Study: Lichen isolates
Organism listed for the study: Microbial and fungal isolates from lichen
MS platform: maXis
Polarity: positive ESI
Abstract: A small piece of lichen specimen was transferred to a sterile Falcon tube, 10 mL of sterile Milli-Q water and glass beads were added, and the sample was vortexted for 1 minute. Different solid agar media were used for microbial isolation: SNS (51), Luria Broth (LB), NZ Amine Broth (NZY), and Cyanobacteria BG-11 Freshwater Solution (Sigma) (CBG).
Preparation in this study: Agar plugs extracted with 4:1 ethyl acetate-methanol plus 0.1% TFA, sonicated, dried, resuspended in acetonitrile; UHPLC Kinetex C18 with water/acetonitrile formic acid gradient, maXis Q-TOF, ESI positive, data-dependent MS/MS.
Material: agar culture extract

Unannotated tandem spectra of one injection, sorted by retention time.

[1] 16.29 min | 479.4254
LARGE [above 50% of base peak]: 225.1421, 461.4264, 462.4334 | MEDIUM [15-50%]: 125.1073, 216.1126, 219.0604, 227.1588, 242.9303, 251.1359, 293.0146, 321.3233, 322.0301, 363.8698, 409.1172, 409.2450, 419.3831, 421.0597, 421.3588, 435.0111, 441.2921, 450.3465, 461.3488

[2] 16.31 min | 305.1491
LARGE [above 50% of base peak]: 78.1135, 111.1174, 143.1635, 153.1659, 175.0757, 181.0409, 188.0002, 199.8315, 239.1569, 248.8981, 252.8641, 265.8584, 267.7995, 274.0768, 303.1588 | MEDIUM [15-50%]: 149.0201, 233.1861, 303.1137

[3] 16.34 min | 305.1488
LARGE [above 50% of base peak]: 134.9701, 159.9724, 201.0122, 247.1959, 278.6930, 303.1434

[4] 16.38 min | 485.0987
LARGE [above 50% of base peak]: 119.0792, 258.9008, 360.1808, 429.2263, 482.2029, 482.2772, 482.3171, 482.3515, 483.2656 | MEDIUM [15-50%]: 251.8270, 425.3095, 482.4564

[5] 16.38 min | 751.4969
LARGE [above 50% of base peak]: 120.9654, 133.0896, 164.0104, 226.9554, 241.0444, 254.1476, 355.1292, 379.7582, 404.2079, 413.2741, 433.1819, 477.1243, 512.2024, 547.3318, 590.5132, 611.4899, 611.5737, 646.8901, 668.6156, 669.6144, 706.8845, 749.4846

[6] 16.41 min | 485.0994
LARGE [above 50% of base peak]: 129.9783, 163.1119, 173.0825, 200.8627, 227.0298, 281.0373, 284.1692, 339.9977, 343.0028, 344.6785, 396.6564, 399.1975, 482.2820, 482.7935, 483.2353, 483.2840

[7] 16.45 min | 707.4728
LARGE [above 50% of base peak]: 113.0540, 158.9670, 200.9530, 289.1432, 305.2244, 305.8646, 362.2617, 401.9343, 409.2419, 412.2674, 425.3015, 498.8944, 563.4893, 564.5074, 585.5854, 592.0333, 635.7609, 704.4998, 705.5336 | MEDIUM [15-50%]: 345.2367, 433.8825, 485.8773

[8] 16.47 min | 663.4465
LARGE [above 50% of base peak]: 214.9935, 226.9528, 277.1536, 306.8438, 319.0049, 326.2625, 330.8843, 372.9165, 390.8310, 430.9194, 455.8760, 495.4806, 529.6749, 539.2462, 551.7561, 560.4254, 562.5101, 585.6197, 598.4343, 660.5219, 661.3588, 661.4355

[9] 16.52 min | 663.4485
LARGE [above 50% of base peak]: 169.2184, 181.1189, 189.0910, 226.9504, 314.1461, 331.2104, 365.2497, 457.8417, 496.2742, 515.9355, 546.6392, 552.3251, 562.5056, 569.6042, 573.6302, 599.4133, 610.0203, 613.3530, 617.3723, 642.5247, 659.2466, 661.3795

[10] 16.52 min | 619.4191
LARGE [above 50% of base peak]: 107.0699, 153.0947, 159.1203, 168.1094, 173.1272, 194.0969, 203.1402, 222.1352, 227.1463, 265.9724, 275.1822, 286.2132, 303.8979, 313.1978, 362.2545, 365.2434, 433.3194, 472.3195, 477.2991, 538.3665, 600.4081, 617.4662

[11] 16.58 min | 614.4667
LARGE [above 50% of base peak]: 144.0914, 173.1269, 174.1393, 187.1441, 199.1342, 249.1210, 273.1878, 311.2172, 311.2534, 338.1319, 351.1606, 440.3785, 456.8279, 461.3015, 535.3791, 538.3752, 550.9235, 553.3602, 569.2709, 581.8439, 597.4435, 612.7213

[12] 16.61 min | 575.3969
LARGE [above 50% of base peak]: 133.0851, 173.0693, 177.1095, 254.1413, 265.1643, 285.0891, 295.1033, 309.0615, 314.2444, 318.7059, 346.7804, 439.2306, 449.8268, 464.3633, 469.3650, 488.1305, 502.3578, 534.9785, 538.4600, 539.2870, 553.7208, 569.3088

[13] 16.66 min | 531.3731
LARGE [above 50% of base peak]: 85.8631, 223.8885, 226.9547, 251.0347, 255.1035, 263.1197, 300.2579, 330.9780, 350.4074, 353.6790, 420.8183, 450.7559, 453.8249, 459.7039, 466.1277, 474.2634, 497.3069, 500.3254, 512.4907, 514.4210, 517.4704, 519.9662

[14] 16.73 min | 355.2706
LARGE [above 50% of base peak]: 90.9723, 152.1774, 164.9373, 166.0999, 175.0917, 179.1020, 179.1686, 199.1233, 222.9190, 231.0515, 267.1650, 286.3108, 297.2584, 315.1476, 320.2504, 331.1922, 344.2281

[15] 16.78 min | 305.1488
LARGE [above 50% of base peak]: 257.2239, 303.2309 | MEDIUM [15-50%]: 105.0770, 109.1017, 119.0790, 121.0945, 123.1185, 135.1168, 135.9289, 149.0205, 149.1293, 159.9771, 164.1606, 179.1041, 211.1433, 217.8332, 227.1884, 259.2262, 262.8902, 263.1808, 299.0895, 299.9541

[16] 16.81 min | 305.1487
LARGE [above 50% of base peak]: 135.1167, 139.1126, 303.2300 | MEDIUM [15-50%]: 73.9380, 119.0833, 120.0868, 123.0495, 123.1119, 136.1284, 137.1312, 148.1113, 149.1304, 150.1311, 161.1322, 173.1319, 188.2072, 193.1213, 208.0024, 218.1652, 256.7271, 257.2241, 279.9464

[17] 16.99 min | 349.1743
LARGE [above 50% of base peak]: 176.0755, 230.0299, 269.8296, 278.7264, 309.0268, 344.9522, 346.2399, 347.1676

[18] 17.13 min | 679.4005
LARGE [above 50% of base peak]: 123.1204, 226.9489, 466.6568, 495.2543, 527.5786, 539.7127, 543.6550, 545.2155, 573.7059, 587.2485, 595.2634, 611.6628, 623.4250, 642.3929, 644.3871, 663.0332, 668.4233, 672.8328, 674.5429, 676.6755, 677.3761, 677.5662

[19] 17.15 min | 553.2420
LARGE [above 50% of base peak]: 227.7831, 255.2689, 265.9654, 352.8970, 355.9022, 370.2072, 395.2144, 419.1893, 445.9471, 488.9134, 489.2876, 515.5322, 519.3309, 527.9576, 528.0054, 529.4772, 539.8556, 543.6778, 549.6859, 550.4609, 550.6325, 551.3392

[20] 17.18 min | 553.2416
LARGE [above 50% of base peak]: 252.8798, 419.1831, 481.1107, 510.3435 | MEDIUM [15-50%]: 57.9661, 235.1048, 259.2435, 266.9661, 275.1354, 331.2242, 371.6792, 405.1688, 406.1710, 459.7978, 469.3347, 481.2373, 482.2990, 505.9956, 527.9837, 531.3658, 549.8212, 550.4235

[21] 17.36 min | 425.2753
LARGE [above 50% of base peak]: 120.0108, 133.9892, 196.1293, 216.9769, 225.9337, 231.9358, 232.9312, 241.7437, 262.1396, 265.1517, 282.2300, 319.7413, 338.8648, 339.2863, 346.0067, 353.6721, 357.2033, 394.2502, 417.1929, 422.2494, 422.3066 | MEDIUM [15-50%]: 423.2171

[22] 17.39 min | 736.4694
LARGE [above 50% of base peak]: 108.9461, 158.9631, 197.9705, 200.9547, 226.9609, 242.9117, 269.2021, 274.9212, 321.1699, 362.9402, 430.9027, 463.2277, 482.2253, 514.7197, 549.1967, 559.2572, 577.3925, 598.4827, 611.8746, 641.2433, 688.4426, 717.6689

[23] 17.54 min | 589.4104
LARGE [above 50% of base peak]: 173.0726, 214.1035, 317.2925, 320.8693, 353.2591, 371.2143, 442.8244, 483.0108, 488.8332, 489.3746, 529.3295, 531.3143, 572.9512, 574.4578, 582.3803, 582.8560, 585.8584, 586.4174, 586.5331, 587.3850, 587.5328, 587.5748

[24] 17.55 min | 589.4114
LARGE [above 50% of base peak]: 173.0769, 401.3584, 454.3920 | MEDIUM [15-50%]: 158.9589, 184.8883, 189.9971, 212.8790, 334.3751, 416.9430, 422.2761, 445.2945, 461.0522, 470.2954, 499.7498, 513.1969, 540.8766, 548.3505, 565.1165, 573.4888, 582.0773, 587.4081

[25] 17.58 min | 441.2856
LARGE [above 50% of base peak]: 139.1054, 193.1544, 215.0627, 260.8928, 327.0923, 371.1758, 372.1274, 372.8343, 383.3341, 385.2227, 390.3023, 391.2073, 394.4619, 396.8890, 401.2708, 421.3646, 423.2462, 423.3585, 439.2651, 439.3398, 439.6800

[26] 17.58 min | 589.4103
LARGE [above 50% of base peak]: 173.0826, 235.1622, 310.3181, 319.2668, 409.2647, 488.8946, 586.8124, 587.4326 | MEDIUM [15-50%]: 157.0998, 184.8904, 208.9247, 267.2355, 295.2290, 352.8027, 418.8433, 475.9021, 500.7249, 586.3690, 586.5618, 587.3881

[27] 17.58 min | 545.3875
LARGE [above 50% of base peak]: 172.9615, 267.2973, 307.1495, 319.2098, 390.9554, 402.2244, 433.2470, 452.1462, 455.1180, 477.8494, 503.2714, 506.9530, 543.1382, 543.3896 | MEDIUM [15-50%]: 133.0870, 184.8877, 397.2777, 412.9170, 457.3841, 457.4863, 461.2960, 539.0406

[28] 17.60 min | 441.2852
LARGE [above 50% of base peak]: 159.9973, 164.9241, 262.0519, 306.8954, 328.7328, 351.3467, 360.2069, 407.7970, 439.0966, 439.2545, 439.3636 | MEDIUM [15-50%]: 200.8342, 226.9615, 303.1480, 340.3128, 359.7650, 388.9279, 401.2755, 411.8264, 433.8238, 438.2883, 439.2176

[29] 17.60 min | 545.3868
LARGE [above 50% of base peak]: 109.0996, 200.9583, 240.9824, 257.9310, 379.1917, 388.8543, 391.9248, 397.2823, 441.2890, 443.3067, 451.4066, 459.8102, 505.2299, 509.3769, 519.3441, 524.9293, 528.4009 | MEDIUM [15-50%]: 543.3508

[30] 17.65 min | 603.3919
LARGE [above 50% of base peak]: 105.0730, 129.9781, 135.8756, 146.1028, 159.1149, 169.0963, 189.1343, 196.1232, 203.1397, 221.1494, 263.8692, 265.9782, 279.8069, 283.1530, 377.2525, 413.1443, 501.3496, 520.3719, 557.4055, 601.4052, 601.5582, 601.8365
